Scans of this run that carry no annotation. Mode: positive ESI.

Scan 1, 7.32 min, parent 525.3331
97.063 [5]
99.083 [7]
111.001 [5]
114.919 [4]
157.120 [4]
163.030 [4]
177.046 [5]
187.099 [5]
189.051 [4]
197.105 [6]
223.164 [4]
245.080 [4]
248.986 [5]
249.099 [4]
275.821 [4]
293.917 [4]
304.054 [4]
322.686 [4]
339.227 [4]
342.401 [5]
357.119 [4]
365.185 [4]
371.216 [9]
414.466 [4]
461.313 [5]
465.253 [5]
470.124 [5]
481.370 [7]
487.176 [5]
492.284 [4]
496.331 [8]
496.656 [4]
497.344 [5]
498.478 [5]
525.331 [100]

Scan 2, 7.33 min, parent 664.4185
117.093 [6]
131.000 [6]
131.070 [7]
157.099 [6]
164.924 [6]
181.084 [5]
230.119 [6]
233.175 [5]
294.292 [5]
317.174 [6]
321.188 [6]
322.879 [5]
345.239 [9]
377.234 [5]
378.238 [5]
385.211 [9]
392.340 [5]
412.017 [6]
443.272 [7]
461.764 [6]
469.335 [6]
475.184 [8]
500.789 [5]
514.125 [5]
547.152 [5]
592.665 [5]
603.400 [6]
617.920 [6]
627.071 [6]
628.409 [41]
628.913 [35]
629.412 [15]
629.935 [8]
630.401 [9]
636.435 [7]
664.419 [100]

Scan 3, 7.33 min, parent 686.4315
103.077 [11]
131.075 [7]
132.074 [7]
134.090 [7]
178.119 [8]
189.119 [7]
201.097 [10]
229.206 [9]
245.049 [7]
330.181 [7]
337.190 [7]
362.678 [7]
378.838 [7]
378.970 [7]
394.837 [8]
411.731 [7]
414.811 [7]
428.835 [12]
439.368 [9]
467.326 [7]
498.270 [9]
527.289 [8]
544.254 [7]
544.579 [9]
644.757 [7]
647.117 [7]
650.422 [43]
650.921 [35]
651.018 [9]
651.418 [15]
651.930 [7]
670.907 [10]
683.423 [7]
683.941 [8]
684.433 [10]
686.431 [100]

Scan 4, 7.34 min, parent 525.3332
87.046 [4]
97.102 [3]
105.976 [4]
117.055 [5]
117.093 [3]
164.919 [3]
188.112 [4]
191.068 [4]
193.104 [3]
194.086 [4]
214.117 [3]
224.070 [3]
245.074 [4]
262.921 [5]
272.057 [4]
283.899 [3]
293.253 [5]
297.058 [3]
305.254 [3]
324.864 [6]
328.187 [3]
359.117 [4]
373.279 [5]
389.215 [4]
399.786 [4]
401.354 [4]
422.988 [4]
450.832 [4]
462.315 [4]
475.171 [3]
489.314 [6]
496.326 [9]
525.332 [100]

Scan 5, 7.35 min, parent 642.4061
99.085 [4]
103.076 [4]
117.093 [4]
132.074 [4]
136.060 [4]
182.094 [4]
204.062 [4]
210.092 [5]
213.994 [4]
230.116 [6]
287.147 [4]
313.161 [4]
315.671 [4]
327.170 [4]
357.238 [5]
366.843 [5]
367.174 [4]
434.829 [3]
439.809 [4]
480.277 [4]
482.776 [4]
489.808 [4]
508.824 [4]
525.337 [4]
534.411 [4]
549.768 [4]
577.389 [4]
597.777 [4]
605.936 [4]
606.393 [42]
606.894 [34]
607.393 [16]
607.896 [5]
608.376 [4]
640.424 [4]
642.402 [100]

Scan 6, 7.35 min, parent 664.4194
92.072 [8]
115.078 [5]
131.073 [12]
133.085 [5]
149.098 [5]
209.122 [6]
241.196 [6]
267.057 [5]
287.235 [5]
290.898 [5]
302.814 [6]
306.913 [5]
311.201 [5]
322.248 [5]
373.148 [5]
385.246 [6]
408.112 [5]
435.235 [5]
436.933 [7]
452.473 [5]
452.820 [5]
476.477 [6]
496.044 [5]
558.003 [7]
558.665 [6]
570.868 [5]
582.732 [5]
591.310 [5]
628.407 [45]
628.908 [45]
629.405 [16]
629.918 [7]
630.411 [5]
631.389 [10]
660.876 [5]
664.421 [100]

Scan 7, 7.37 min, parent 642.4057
117.091 [4]
131.069 [9]
137.092 [4]
142.121 [4]
168.074 [5]
223.925 [4]
233.174 [4]
297.078 [5]
301.135 [4]
314.221 [6]
339.222 [4]
343.227 [19]
352.368 [5]
365.134 [4]
385.219 [5]
392.033 [4]
448.844 [4]
471.819 [4]
474.149 [4]
482.715 [4]
577.371 [7]
584.399 [4]
606.186 [4]
606.391 [46]
606.461 [11]
606.895 [35]
607.393 [14]
607.903 [5]
608.390 [5]
609.398 [4]
610.776 [4]
613.394 [8]
637.152 [5]
639.414 [5]
640.415 [6]
642.405 [100]

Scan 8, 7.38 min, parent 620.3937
131.074 [3]
136.063 [3]
201.096 [3]
259.155 [4]
270.917 [3]
279.920 [3]
289.943 [5]
310.213 [3]
321.241 [9]
322.248 [4]
323.086 [4]
331.952 [4]
352.950 [5]
357.251 [4]
371.216 [3]
393.970 [7]
395.971 [3]
415.973 [4]
455.990 [6]
457.981 [4]
475.993 [4]
477.991 [8]
501.261 [5]
540.007 [17]
555.363 [5]
558.017 [9]
584.192 [4]
584.381 [33]
584.702 [4]
584.881 [28]
584.953 [3]
585.390 [14]
585.441 [3]
585.880 [4]
610.982 [3]
620.394 [100]

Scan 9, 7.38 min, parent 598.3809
89.061 [5]
115.081 [6]
131.070 [5]
133.095 [6]
145.079 [6]
163.060 [5]
175.036 [5]
201.102 [5]
208.054 [7]
213.230 [5]
215.133 [5]
216.172 [5]
230.113 [5]
268.205 [5]
299.241 [5]
301.141 [6]
302.181 [5]
309.201 [7]
320.817 [5]
321.239 [6]
340.223 [4]
358.262 [4]
421.347 [5]
452.499 [4]
461.276 [5]
461.833 [4]
496.806 [5]
516.842 [5]
562.366 [49]
562.435 [7]
562.869 [33]
563.364 [21]
563.883 [7]
563.926 [5]
595.365 [5]
598.378 [100]

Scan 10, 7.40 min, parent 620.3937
117.091 [6]
131.068 [10]
143.113 [5]
178.129 [5]
193.043 [4]
197.161 [5]
247.085 [4]
269.989 [4]
281.249 [4]
289.939 [4]
291.207 [7]
293.178 [4]
321.240 [14]
331.219 [5]
331.955 [5]
346.881 [5]
357.243 [4]
393.970 [12]
397.670 [4]
415.978 [9]
458.830 [4]
475.994 [11]
476.065 [5]
477.989 [7]
521.762 [5]
526.901 [5]
533.332 [4]
540.006 [10]
541.752 [4]
555.878 [5]
558.014 [10]
584.383 [29]
584.881 [20]
585.379 [22]
585.883 [5]
620.393 [100]

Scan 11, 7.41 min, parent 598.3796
111.083 [4]
117.094 [5]
131.072 [7]
134.094 [4]
153.069 [5]
160.056 [5]
223.090 [5]
229.128 [5]
230.125 [4]
243.154 [5]
288.162 [4]
311.253 [4]
321.240 [6]
327.224 [6]
339.230 [5]
395.920 [5]
443.260 [6]
481.144 [5]
490.803 [4]
524.845 [5]
533.849 [4]
561.281 [5]
561.860 [5]
562.368 [38]
562.872 [31]
563.370 [6]
563.864 [9]
564.382 [4]
565.854 [6]
576.429 [4]
582.819 [4]
593.352 [4]
595.376 [6]
596.371 [7]
596.825 [5]
598.379 [100]

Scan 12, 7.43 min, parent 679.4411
87.047 [3]
107.082 [3]
115.074 [3]
117.092 [3]
121.107 [3]
130.053 [3]
131.075 [3]
145.108 [3]
177.120 [3]
210.926 [3]
227.128 [2]
256.956 [3]
270.982 [4]
315.184 [3]
343.220 [4]
365.132 [3]
369.284 [2]
373.256 [2]
389.263 [2]
404.878 [3]
405.185 [3]
413.164 [3]
423.074 [2]
427.847 [3]
480.252 [3]
508.824 [2]
523.771 [2]
558.778 [3]
567.524 [2]
575.847 [2]
580.828 [2]
608.807 [2]
631.934 [2]
636.199 [3]
676.441 [6]
679.440 [100]

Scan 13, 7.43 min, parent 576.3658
86.101 [4]
108.089 [6]
117.090 [7]
147.115 [4]
157.820 [4]
175.142 [4]
198.999 [4]
267.203 [4]
277.207 [4]
281.182 [4]
286.060 [4]
297.245 [5]
299.151 [4]
301.142 [6]
305.199 [4]
318.166 [4]
320.354 [4]
335.192 [4]
337.270 [4]
339.228 [4]
345.247 [4]
348.115 [4]
416.768 [4]
439.234 [4]
439.905 [4]
458.847 [4]
477.784 [4]
518.665 [4]
539.446 [4]
540.357 [26]
540.853 [23]
541.352 [10]
541.856 [5]
547.377 [5]
547.879 [4]
576.364 [100]

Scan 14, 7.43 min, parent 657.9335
90.976 [5]
99.079 [5]
103.058 [4]
103.076 [5]
120.081 [5]
126.062 [5]
175.137 [4]
186.151 [4]
191.029 [4]
196.138 [9]
214.156 [7]
215.057 [5]
292.219 [4]
305.199 [4]
327.233 [4]
337.059 [5]
337.102 [4]
359.377 [4]
363.214 [4]
372.216 [4]
386.003 [4]
397.262 [4]
407.334 [5]
464.806 [5]
515.257 [5]
529.839 [5]
532.795 [5]
534.830 [5]
575.313 [4]
592.829 [4]
609.346 [5]
620.473 [6]
622.867 [5]
635.332 [5]
656.165 [5]
657.931 [100]

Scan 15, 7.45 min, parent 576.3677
84.085 [3]
86.095 [3]
108.086 [4]
117.095 [3]
149.137 [3]
173.132 [3]
175.075 [4]
183.074 [3]
201.091 [5]
231.124 [4]
265.263 [3]
301.138 [4]
313.191 [3]
318.187 [3]
327.172 [3]
345.287 [3]
360.920 [3]
362.886 [4]
399.854 [3]
411.078 [3]
419.219 [3]
420.845 [3]
431.907 [3]
449.978 [3]
451.776 [3]
514.774 [3]
516.476 [3]
540.354 [24]
540.856 [13]
540.971 [3]
541.350 [5]
547.370 [4]
547.865 [3]
548.374 [5]
574.390 [3]
576.365 [100]

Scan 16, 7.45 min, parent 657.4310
85.068 [4]
117.093 [5]
119.094 [5]
134.096 [4]
151.030 [4]
158.966 [3]
186.124 [4]
219.167 [4]
223.090 [3]
233.172 [4]
259.122 [4]
286.316 [4]
313.226 [4]
317.174 [3]
319.141 [4]
331.212 [3]
366.854 [4]
370.232 [4]
377.192 [3]
389.200 [4]
389.848 [4]
442.365 [3]
479.193 [4]
493.265 [5]
536.947 [3]
561.210 [5]
608.778 [4]
612.378 [4]
620.918 [4]
643.733 [4]
650.398 [4]
653.306 [3]
653.626 [3]
654.887 [4]
655.009 [4]
657.428 [100]

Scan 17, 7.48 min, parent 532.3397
103.078 [6]
117.097 [5]
174.085 [6]
176.140 [5]
181.078 [6]
194.102 [6]
195.101 [5]
201.096 [6]
214.180 [5]
223.122 [7]
240.943 [5]
262.924 [5]
263.911 [6]
331.212 [6]
332.131 [5]
337.110 [5]
338.897 [6]
359.132 [5]
360.870 [9]
371.679 [6]
374.859 [5]
389.261 [5]
398.158 [5]
405.690 [6]
443.261 [6]
452.139 [5]
454.761 [6]
478.797 [5]
481.820 [5]
496.252 [5]
496.330 [86]
496.832 [29]
497.335 [26]
497.826 [10]
498.509 [7]
532.341 [100]

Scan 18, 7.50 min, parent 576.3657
99.083 [1]
101.097 [2]
104.053 [2]
108.088 [1]
108.948 [1]
117.091 [1]
131.072 [1]
161.082 [2]
204.181 [1]
256.966 [1]
260.159 [1]
277.217 [2]
301.143 [2]
340.179 [1]
350.947 [1]
355.213 [1]
357.188 [1]
366.184 [1]
375.197 [3]
393.250 [1]
433.240 [2]
491.282 [1]
540.351 [2]
540.855 [2]
547.359 [4]
547.870 [3]
548.370 [2]
549.337 [2]
565.289 [1]
568.552 [1]
568.604 [1]
568.964 [2]
569.633 [1]
573.844 [2]
576.365 [100]

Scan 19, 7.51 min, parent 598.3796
86.096 [1]
87.049 [2]
101.077 [2]
105.076 [1]
117.091 [2]
131.075 [1]
136.072 [2]
147.062 [1]
157.132 [2]
233.173 [2]
303.137 [2]
327.258 [2]
348.690 [1]
354.861 [1]
361.048 [2]
361.179 [3]
419.225 [2]
425.441 [2]
429.282 [2]
434.033 [2]
447.236 [1]
493.276 [2]
534.778 [2]
538.006 [2]
553.625 [1]
560.503 [1]
562.869 [1]
563.397 [2]
567.708 [1]
569.373 [3]
569.875 [4]
587.006 [2]
589.952 [2]
593.389 [2]
598.380 [100]

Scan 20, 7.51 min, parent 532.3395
83.098 [4]
171.118 [4]
174.085 [6]
189.111 [4]
201.091 [5]
223.129 [4]
229.067 [5]
234.131 [4]
238.112 [5]
259.096 [4]
289.216 [4]
293.116 [4]
294.203 [4]
303.115 [4]
322.189 [4]
334.937 [5]
337.211 [5]
347.347 [5]
349.180 [4]
380.798 [5]
403.231 [4]
407.859 [4]
428.847 [5]
438.776 [6]
444.268 [6]
459.848 [4]
482.282 [5]
488.431 [5]
491.913 [4]
496.329 [69]
496.829 [38]
497.331 [15]
497.832 [13]
498.350 [5]
525.186 [4]
532.338 [100]

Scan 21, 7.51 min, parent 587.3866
95.085 [42]
103.038 [68]
115.077 [53]
117.096 [38]
147.040 [40]
182.051 [37]
193.126 [38]
221.093 [37]
296.198 [39]
300.881 [36]
303.319 [37]
311.248 [35]
332.852 [46]
341.015 [39]
361.189 [73]
388.729 [37]
389.259 [45]
419.224 [75]
420.225 [78]
429.280 [49]
433.971 [40]
436.771 [36]
441.921 [38]
454.967 [35]
460.262 [36]
477.268 [80]
518.366 [41]
535.305 [54]
536.303 [57]
568.348 [36]
568.419 [36]
584.349 [100]
584.846 [55]

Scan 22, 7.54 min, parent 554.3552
79.065 [9]
99.079 [3]
108.087 [5]
117.093 [4]
153.103 [3]
160.056 [3]
173.135 [4]
195.106 [4]
212.105 [4]
214.929 [3]
219.122 [4]
223.083 [3]
229.028 [3]
267.034 [4]
273.166 [3]
279.903 [4]
296.263 [4]
309.209 [4]
313.204 [4]
331.207 [3]
359.870 [4]
372.223 [4]
379.167 [4]
412.239 [3]
422.114 [5]
505.176 [4]
516.842 [4]
518.350 [7]
518.843 [5]
519.333 [4]
519.815 [5]
526.866 [4]
535.336 [4]
551.382 [4]
551.689 [4]
554.351 [100]

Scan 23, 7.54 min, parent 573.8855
81.070 [47]
86.098 [56]
93.070 [41]
103.036 [40]
103.074 [37]
115.076 [38]
133.067 [40]
157.107 [41]
175.142 [38]
185.021 [38]
196.090 [41]
209.148 [40]
248.145 [52]
249.114 [36]
297.260 [51]
301.142 [55]
301.188 [40]
304.893 [37]
314.884 [48]
317.107 [38]
317.159 [49]
326.884 [37]
371.233 [37]
374.240 [43]
375.201 [78]
433.245 [57]
456.792 [38]
459.149 [38]
540.356 [73]
543.197 [38]
547.366 [98]
547.868 [100]
548.368 [98]
555.493 [38]
570.896 [39]
572.003 [38]

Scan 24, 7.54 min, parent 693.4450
103.088 [7]
117.090 [7]
131.068 [9]
132.080 [6]
154.924 [6]
183.028 [5]
192.017 [7]
197.108 [5]
233.178 [6]
247.157 [7]
288.915 [6]
292.229 [5]
301.138 [8]
345.195 [5]
382.045 [7]
394.256 [6]
419.830 [5]
507.072 [5]
508.918 [5]
513.795 [5]
520.305 [7]
548.357 [5]
551.858 [5]
552.807 [5]
585.995 [6]
629.757 [6]
633.754 [5]
654.927 [6]
657.429 [34]
657.790 [5]
657.931 [20]
658.431 [8]
658.861 [5]
658.933 [9]
689.901 [6]
693.436 [100]

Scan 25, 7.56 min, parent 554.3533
77.044 [4]
115.072 [3]
117.093 [3]
155.068 [3]
156.084 [3]
157.124 [4]
175.143 [5]
185.100 [3]
189.045 [3]
191.038 [3]
202.099 [3]
207.138 [4]
231.176 [3]
273.226 [3]
280.929 [3]
281.029 [3]
301.142 [4]
315.173 [3]
320.112 [3]
327.226 [4]
343.217 [4]
344.237 [4]
374.852 [3]
389.213 [5]
389.404 [3]
429.774 [4]
486.773 [3]
489.830 [3]
518.839 [3]
525.350 [9]
525.852 [6]
526.347 [3]
526.855 [3]
534.650 [3]
552.307 [4]
554.352 [100]

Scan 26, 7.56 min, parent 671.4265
102.067 [4]
103.076 [4]
117.090 [4]
131.070 [11]
133.085 [4]
175.127 [4]
189.111 [4]
191.065 [4]
201.097 [4]
251.202 [4]
255.131 [4]
317.192 [5]
378.242 [5]
385.214 [4]
391.187 [6]
470.197 [4]
477.870 [4]
490.570 [5]
493.299 [4]
502.989 [4]
559.055 [4]
606.386 [6]
606.435 [4]
606.915 [5]
611.724 [4]
635.416 [32]
635.468 [8]
635.917 [33]
636.014 [5]
636.421 [10]
636.922 [5]
653.225 [5]
667.423 [4]
668.405 [15]
669.415 [8]
671.426 [100]

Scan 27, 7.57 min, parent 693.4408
117.090 [5]
144.080 [6]
145.103 [6]
157.122 [6]
186.128 [5]
189.116 [5]
201.119 [6]
215.104 [5]
233.151 [6]
257.141 [6]
304.231 [5]
305.209 [5]
320.120 [6]
321.244 [5]
322.882 [5]
327.129 [5]
363.201 [5]
379.097 [5]
429.271 [6]
448.768 [5]
517.918 [6]
550.370 [5]
564.474 [6]
587.185 [5]
591.339 [5]
629.727 [5]
631.744 [5]
633.419 [5]
648.953 [5]
656.368 [5]
657.428 [30]
657.925 [17]
658.433 [8]
665.101 [6]
668.361 [5]
693.438 [100]

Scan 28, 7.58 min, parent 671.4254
115.070 [5]
131.071 [5]
190.088 [6]
200.989 [6]
216.111 [8]
345.193 [6]
359.252 [5]
369.807 [6]
385.218 [7]
392.194 [6]
393.293 [5]
394.216 [5]
481.863 [6]
495.327 [6]
505.323 [6]
513.773 [5]
531.955 [5]
558.970 [6]
590.391 [6]
604.702 [5]
606.757 [6]
610.401 [5]
610.892 [5]
635.417 [33]
635.518 [6]
635.622 [6]
635.920 [31]
636.425 [9]
637.897 [6]
642.427 [7]
657.193 [6]
667.404 [7]
668.407 [26]
669.410 [11]
669.457 [9]
671.423 [100]

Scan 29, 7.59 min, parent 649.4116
68.006 [4]
103.082 [4]
117.089 [3]
131.072 [9]
176.139 [3]
180.071 [4]
193.109 [3]
195.145 [4]
206.131 [3]
263.162 [4]
312.841 [4]
317.170 [5]
337.193 [3]
345.253 [4]
354.183 [4]
357.216 [4]
426.249 [3]
431.803 [4]
449.218 [7]
475.318 [3]
502.317 [4]
521.443 [3]
539.759 [3]
584.388 [4]
613.403 [37]
613.558 [3]
613.905 [17]
614.406 [8]
614.909 [5]
615.412 [5]
624.772 [4]
645.382 [3]
645.882 [4]
646.388 [4]
647.387 [4]
649.411 [100]

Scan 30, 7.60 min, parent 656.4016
93.068 [18]
113.108 [13]
120.083 [16]
129.106 [30]
160.003 [16]
171.108 [13]
180.902 [14]
192.952 [15]
223.131 [14]
247.147 [16]
281.172 [14]
289.030 [14]
309.160 [17]
315.134 [19]
317.202 [13]
327.221 [20]
336.945 [13]
355.014 [15]
357.209 [13]
369.872 [17]
384.301 [13]
470.187 [14]
476.867 [13]
493.298 [14]
496.810 [14]
548.840 [13]
590.749 [14]
603.125 [13]
611.866 [15]
620.393 [37]
620.894 [100]
621.396 [36]
623.455 [20]
653.356 [14]
654.410 [20]
656.400 [90]

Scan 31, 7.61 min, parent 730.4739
84.081 [4]
117.092 [13]
175.132 [4]
201.071 [4]
215.135 [4]
255.165 [5]
276.977 [3]
290.959 [5]
313.731 [12]
393.206 [3]
415.263 [4]
430.858 [4]
450.318 [4]
458.250 [4]
458.799 [4]
489.125 [3]
491.264 [4]
506.731 [4]
528.790 [5]
532.762 [5]
571.123 [5]
580.784 [4]
641.940 [4]
681.396 [4]
681.428 [3]
688.642 [3]
693.958 [3]
697.408 [4]
726.941 [4]
727.429 [5]
727.936 [6]
728.935 [6]
730.473 [100]

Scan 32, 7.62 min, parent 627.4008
47.072 [4]
97.063 [5]
99.077 [4]
103.037 [4]
105.069 [4]
111.077 [4]
115.074 [4]
131.071 [5]
224.240 [4]
230.118 [5]
240.916 [4]
267.131 [7]
316.102 [4]
327.229 [4]
347.254 [4]
348.901 [4]
356.885 [5]
417.121 [5]
442.292 [4]
503.162 [4]
504.067 [4]
519.302 [4]
521.180 [4]
534.746 [4]
538.785 [5]
541.983 [4]
562.382 [5]
591.387 [41]
591.894 [19]
592.387 [11]
592.891 [6]
594.504 [4]
624.377 [14]
625.384 [8]
625.433 [4]
627.400 [100]

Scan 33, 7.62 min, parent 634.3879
90.982 [19]
103.076 [13]
115.080 [13]
131.070 [12]
145.974 [10]
171.110 [10]
184.111 [11]
242.924 [11]
243.982 [11]
259.102 [11]
301.146 [21]
321.233 [10]
327.171 [10]
342.209 [11]
343.225 [10]
355.225 [11]
370.216 [10]
372.096 [12]
380.876 [12]
406.783 [10]
424.174 [10]
430.845 [11]
443.305 [10]
446.853 [12]
447.172 [11]
450.778 [11]
493.333 [11]
519.320 [10]
528.791 [11]
530.332 [10]
569.390 [11]
582.337 [10]
598.380 [46]
598.875 [22]
632.415 [10]
634.386 [100]

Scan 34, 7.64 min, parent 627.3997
103.074 [4]
117.094 [5]
154.971 [4]
175.130 [5]
223.113 [4]
240.916 [8]
243.089 [4]
296.204 [4]
308.907 [4]
325.216 [4]
357.244 [4]
366.899 [5]
370.843 [5]
379.441 [5]
389.249 [4]
427.156 [4]
429.287 [4]
434.811 [4]
458.109 [4]
495.300 [4]
544.165 [4]
544.735 [6]
552.904 [4]
562.375 [4]
571.342 [4]
582.865 [4]
590.299 [4]
591.391 [28]
591.884 [26]
592.394 [9]
592.885 [4]
598.412 [4]
599.403 [5]
624.375 [10]
625.397 [9]
627.399 [100]

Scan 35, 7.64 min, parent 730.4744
87.045 [3]
117.094 [3]
125.935 [3]
158.085 [3]
166.095 [4]
273.199 [2]
278.906 [3]
313.205 [3]
326.858 [3]
369.188 [2]
389.247 [3]
407.200 [2]
417.206 [3]
420.827 [3]
422.918 [2]
476.805 [3]
501.242 [3]
505.801 [4]
509.289 [3]
517.804 [3]
550.812 [3]
567.333 [3]
580.755 [2]
581.752 [2]
615.357 [2]
617.914 [3]
625.363 [3]
646.791 [3]
659.676 [3]
672.183 [3]
679.045 [2]
703.057 [3]
727.433 [5]
727.452 [4]
728.461 [3]
730.474 [100]

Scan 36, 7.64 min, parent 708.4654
87.045 [3]
105.071 [4]
108.084 [3]
117.088 [3]
133.087 [4]
133.868 [3]
157.121 [2]
163.113 [2]
175.067 [2]
175.131 [3]
195.114 [2]
204.090 [2]
215.162 [2]
261.215 [3]
297.177 [2]
323.863 [2]
353.216 [3]
363.160 [4]
392.848 [2]
409.173 [2]
530.781 [2]
533.615 [2]
542.112 [3]
591.739 [2]
596.308 [2]
598.383 [3]
642.415 [3]
646.443 [2]
661.956 [3]
665.577 [3]
670.427 [3]
676.444 [3]
690.521 [3]
704.450 [3]
705.435 [5]
708.459 [100]

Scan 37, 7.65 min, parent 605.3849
91.056 [6]
115.080 [7]
131.069 [10]
132.073 [5]
147.067 [10]
237.198 [5]
240.912 [5]
245.132 [6]
251.154 [5]
277.166 [6]
278.913 [6]
291.862 [5]
301.143 [7]
313.217 [5]
383.849 [5]
387.237 [6]
393.991 [5]
394.875 [5]
401.225 [5]
429.274 [6]
440.793 [6]
466.148 [5]
528.686 [5]
540.361 [5]
540.860 [5]
552.670 [6]
565.356 [5]
569.370 [42]
569.877 [26]
569.936 [6]
570.372 [10]
576.867 [5]
603.046 [6]
603.305 [6]
603.407 [7]
605.385 [100]

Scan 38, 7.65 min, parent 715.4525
81.036 [6]
88.048 [5]
117.088 [5]
133.014 [4]
173.082 [4]
211.151 [4]
310.696 [4]
329.011 [5]
335.228 [4]
384.999 [4]
385.178 [4]
386.193 [5]
400.187 [4]
400.903 [4]
419.198 [5]
421.203 [5]
421.250 [4]
488.352 [4]
493.258 [4]
493.836 [4]
509.684 [5]
536.093 [4]
621.430 [4]
625.383 [4]
643.408 [4]
680.751 [5]
681.311 [4]
686.450 [8]
686.937 [7]
687.446 [5]
695.933 [5]
709.453 [4]
712.427 [4]
713.385 [4]
713.444 [6]
715.453 [100]

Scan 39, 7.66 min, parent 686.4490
99.079 [8]
108.086 [8]
117.089 [5]
133.088 [4]
135.009 [3]
157.124 [3]
160.071 [4]
166.128 [5]
255.154 [4]
256.233 [3]
271.152 [3]
297.067 [4]
313.193 [4]
331.207 [5]
335.210 [3]
377.178 [4]
421.158 [3]
433.213 [4]
460.799 [4]
478.300 [3]
487.331 [4]
509.151 [4]
538.762 [4]
589.493 [4]
622.365 [4]
641.915 [3]
648.390 [4]
654.428 [3]
665.305 [5]
681.426 [5]
682.422 [3]
682.899 [4]
683.423 [9]
683.919 [5]
684.942 [5]
686.448 [100]

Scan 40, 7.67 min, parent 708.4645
99.077 [3]
103.056 [3]
117.090 [6]
124.076 [3]
133.083 [5]
140.066 [3]
175.134 [5]
200.043 [3]
215.141 [4]
244.946 [3]
279.242 [3]
309.069 [3]
310.073 [3]
323.200 [3]
338.911 [3]
358.243 [4]
371.248 [5]
389.256 [4]
431.287 [3]
438.188 [3]
451.247 [3]
487.386 [3]
523.303 [3]
524.330 [3]
550.761 [3]
590.753 [3]
629.711 [3]
635.426 [3]
651.995 [3]
696.931 [3]
705.423 [4]
705.971 [3]
706.433 [5]
708.461 [100]

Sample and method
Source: Mus musculus
Mass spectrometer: maXis
Treatment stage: Treatment
Method: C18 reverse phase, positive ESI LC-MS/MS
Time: day of treatment: d6
Material: feces
Treatment: pHMO in drinking water
